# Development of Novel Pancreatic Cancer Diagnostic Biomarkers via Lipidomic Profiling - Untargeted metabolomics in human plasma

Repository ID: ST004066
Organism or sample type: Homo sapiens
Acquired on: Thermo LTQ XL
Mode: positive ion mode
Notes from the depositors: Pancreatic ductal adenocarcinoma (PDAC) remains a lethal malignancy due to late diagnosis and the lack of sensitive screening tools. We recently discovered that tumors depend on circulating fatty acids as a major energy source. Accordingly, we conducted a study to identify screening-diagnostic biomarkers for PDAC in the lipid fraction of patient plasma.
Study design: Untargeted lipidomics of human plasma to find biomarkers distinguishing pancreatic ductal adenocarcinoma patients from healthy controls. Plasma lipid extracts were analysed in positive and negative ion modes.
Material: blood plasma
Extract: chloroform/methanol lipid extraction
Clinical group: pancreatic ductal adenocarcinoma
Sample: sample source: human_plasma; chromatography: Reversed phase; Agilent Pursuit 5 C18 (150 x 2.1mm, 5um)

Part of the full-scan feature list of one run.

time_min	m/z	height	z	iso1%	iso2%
0.20	83.046	6.3e5	-	-	-
0.41	302.143	8.9e5	-	-	-
0.49	260.192	6.3e5	-	-	-
0.70	260.193	7.2e5	-	-	-
0.82	83.046	7.0e5	-	-	-
1.01	121.122	5.9e7	-	-	-
1.01	260.192	7.2e5	-	-	-
1.04	62.068	6.5e5	-	-	-
1.08	80.947	1.4e6	-	-	-
1.09	279.218	9.9e6	2	35	-
1.09	203.052	6.6e6	-	-	-
1.09	258.213	5.4e6	2	35	-
1.12	217.104	4.5e6	-	-	-
1.14	301.140	1.2e7	-	-	-
1.14	83.046	9.9e6	-	-	-
1.15	118.086	1.7e6	-	-	-
1.19	219.026	3.1e6	-	-	-
1.19	302.143	2.0e6	-	-	-
1.20	317.114	4.9e6	-	-	-
1.20	90.976	4.0e6	-	-	-
1.20	281.171	2.9e6	-	-	-
1.20	226.951	2.4e6	-	-	-
1.21	158.963	3.2e6	-	-	-
1.21	106.950	2.3e6	-	-	-
1.22	242.925	2.0e6	-	-	-
1.23	233.078	1.6e6	-	-	-
1.26	157.083	2.4e6	-	-	-
1.28	132.101	4.0e6	-	-	-
1.28	279.218	1.8e6	-	-	-
1.29	166.086	2.0e6	-	-	-
1.36	145.017	1.2e6	-	-	-
1.38	205.075	1.4e6	-	-	-
1.46	229.140	3.5e6	-	-	-
1.46	224.185	1.2e6	-	-	-
1.47	207.158	3.4e6	-	-	-
1.49	391.229	2.3e6	-	-	-
1.50	359.202	2.6e6	-	-	-
1.60	241.154	1.2e6	-	-	-
1.70	376.258	3.9e7	1	23	-
1.70	398.240	9.3e6	-	-	-
1.70	401.231	2.7e6	-	-	-
1.72	121.122	5.3e7	1	7	-
1.72	393.285	2.5e7	1	22	-
1.72	103.111	2.3e7	-	-	-
1.72	61.064	1.5e7	-	-	-
1.72	79.075	5.2e6	-	-	-
1.72	399.243	2.0e6	-	-	-
1.86	145.017	1.5e6	-	-	-
1.86	135.101	1.4e6	-	-	-
1.92	286.143	7.5e5	-	-	-
1.93	205.074	1.8e6	-	-	-
1.93	189.096	6.8e5	-	-	-
2.05	189.096	6.7e5	-	-	-
2.13	385.236	3.8e6	1	24	-
2.21	104.115	1.5e6	-	-	-
2.24	260.236	4.0e6	-	-	-
2.33	157.083	6.7e5	-	-	-
2.56	302.143	1.2e6	-	-	-
2.76	301.215	1.3e6	-	-	-
2.80	288.289	4.9e6	-	-	-
2.84	121.122	4.4e7	-	-	-
2.84	313.142	1.5e6	-	-	-
2.85	259.190	1.9e7	-	-	-
2.85	281.171	5.3e6	-	-	-
2.85	276.216	1.8e6	-	-	-
2.86	185.117	1.5e6	-	-	-
2.93	260.236	3.7e6	-	-	-
2.94	279.158	2.7e7	1	17	-
2.94	301.140	9.0e6	1	18	-
2.94	205.085	6.0e6	-	-	-
3.03	415.292	1.3e6	-	-	-
3.04	393.310	2.9e7	1	24	-
3.07	288.289	3.5e6	-	-	-
3.09	290.283	4.9e6	-	-	-
3.17	149.023	4.4e6	-	-	-
3.23	309.203	9.4e6	-	-	-
3.24	111.116	4.7e6	-	-	-
3.25	199.169	2.2e7	1	12	-
3.25	287.221	1.8e7	1	17	-
3.25	304.247	1.2e7	1	17	-
3.33	260.193	7.9e5	-	-	-
3.34	135.101	9.4e5	-	-	-
3.35	302.143	1.2e6	-	-	-
3.35	281.171	1.2e6	-	-	-
3.59	494.323	1.7e6	-	-	-
3.59	260.193	7.4e5	-	-	-
3.66	228.231	9.8e5	-	-	-
3.74	316.320	4.0e6	-	-	-
3.74	544.338	1.6e6	-	-	-
3.77	520.338	6.7e6	1	26	-
3.79	303.231	4.6e6	-	-	-
3.79	325.213	9.9e5	-	-	-
3.87	344.257	3.6e6	-	-	-
3.87	327.231	3.0e6	-	-	-
3.87	214.252	1.1e6	-	-	-
3.87	288.268	1.8e6	-	-	-
3.95	496.338	2.3e7	1	26	4
3.96	518.319	1.1e6	-	-	-
4.03	280.262	2.4e6	-	-	-
4.03	280.176	2.4e6	-	-	-
4.07	522.353	1.0e7	1	25	-
4.07	230.247	5.5e6	-	-	-
4.13	279.158	1.8e7	1	16	-
4.13	325.309	7.2e6	1	23	-
4.13	343.319	4.5e6	-	-	-
4.13	316.320	3.9e6	-	-	-
4.13	301.140	3.6e6	-	-	-
4.13	318.314	1.9e6	-	-	-
4.13	365.301	1.3e6	-	-	-
4.14	205.085	3.7e6	-	-	-
4.14	283.262	1.4e6	-	-	-
4.16	256.262	1.3e7	1	18	-
4.24	482.359	3.4e6	-	-	-
4.25	304.260	1.8e6	-	-	-
4.26	282.278	3.0e7	1	20	-
4.27	228.231	1.7e7	1	15	-
4.27	270.278	3.0e6	-	-	-
4.31	524.370	2.0e6	-	-	-
4.31	508.374	1.9e6	-	-	-
4.35	284.293	1.8e6	-	-	-
4.35	199.168	1.3e6	-	-	-
4.35	283.274	3.3e6	-	-	-
4.37	374.325	1.7e6	-	-	-
4.37	122.125	1.6e6	-	-	-
4.39	546.351	2.2e6	-	-	-
4.42	524.368	1.0e7	1	27	-
4.47	298.309	1.2e7	1	20	-
4.51	242.247	5.2e6	-	-	-
4.52	270.278	1.4e7	1	17	-
4.59	199.169	7.1e5	-	-	-
4.62	413.265	5.0e6	1	26	-
4.63	284.294	4.8e6	-	-	-
4.64	391.283	2.8e7	1	26	-
4.64	149.023	3.1e6	-	-	-
4.68	473.316	2.1e6	-	-	-
4.69	310.309	1.8e7	1	23	-
4.69	332.291	4.5e6	-	-	-
4.69	371.315	4.4e6	-	-	-
4.72	312.325	3.7e6	-	-	-
4.75	298.309	2.2e6	-	-	-
4.76	256.262	4.7e7	1	18	-
4.77	325.309	8.0e5	-	-	-
4.81	336.325	4.4e6	1	22	-
4.81	301.140	2.4e6	-	-	-
4.83	311.304	3.7e6	-	-	-
4.83	199.168	7.5e5	-	-	-
4.92	104.114	5.0e5	-	-	-
4.93	326.340	1.2e7	1	23	-
4.97	282.278	9.5e5	-	-	-
5.00	270.278	3.6e6	1	21	-
5.00	298.309	1.1e7	1	19	-
5.01	320.291	6.3e5	-	-	-
5.04	352.356	8.9e5	-	-	-
5.05	340.356	6.7e5	-	-	-
5.09	312.325	1.1e6	-	-	-
5.14	338.341	4.2e7	1	24	3
5.14	675.674	1.9e6	-	-	-
5.15	435.358	1.6e7	1	27	-
5.15	323.234	1.4e6	-	-	-
5.16	360.322	5.2e6	1	22	-
5.16	457.340	1.4e6	-	-	-
5.22	340.356	4.8e6	1	25	-
5.22	407.384	1.5e6	-	-	-
5.24	391.283	1.1e6	-	-	-
5.24	366.322	1.0e6	-	-	-
5.26	284.294	4.7e7	1	20	2
5.26	445.366	6.5e5	-	-	-
5.32	298.309	1.3e6	-	-	-
5.34	340.319	6.5e5	-	-	-
5.37	199.168	5.8e5	-	-	-
5.37	302.143	4.7e5	-	-	-
5.37	135.101	4.6e5	-	-	-
5.37	260.193	4.6e5	-	-	-
5.39	325.308	4.0e5	-	-	-
5.40	287.220	4.9e5	-	-	-
5.51	308.293	2.0e6	-	-	-
5.57	431.350	1.3e6	-	-	-
5.59	429.371	2.6e6	1	30	-
5.63	340.356	1.8e6	-	-	-
5.65	242.283	5.1e6	1	17	-
5.65	301.140	2.8e6	-	-	-
5.65	366.371	1.7e6	-	-	-
5.65	281.171	5.4e5	-	-	-
5.73	675.541	6.8e5	-	-	-
5.77	135.101	4.1e5	-	-	-
5.82	442.352	1.7e6	-	-	-
5.83	701.557	9.1e5	-	-	-
5.83	312.325	5.3e5	-	-	-
5.89	258.278	2.3e7	1	17	-
5.89	135.101	4.1e5	-	-	-
5.91	426.356	4.0e5	-	-	-
5.91	287.221	4.0e5	-	-	-
5.91	536.429	9.0e5	-	-	-
5.97	209.051	4.3e5	-	-	-
6.04	368.351	4.6e5	-	-	-
6.05	302.143	4.1e5	-	-	-
6.11	780.551	4.4e5	-	-	-
6.18	536.429	3.3e5	-	-	-
6.18	195.035	2.7e5	-	-	-
6.24	663.451	1.3e6	1	45	-
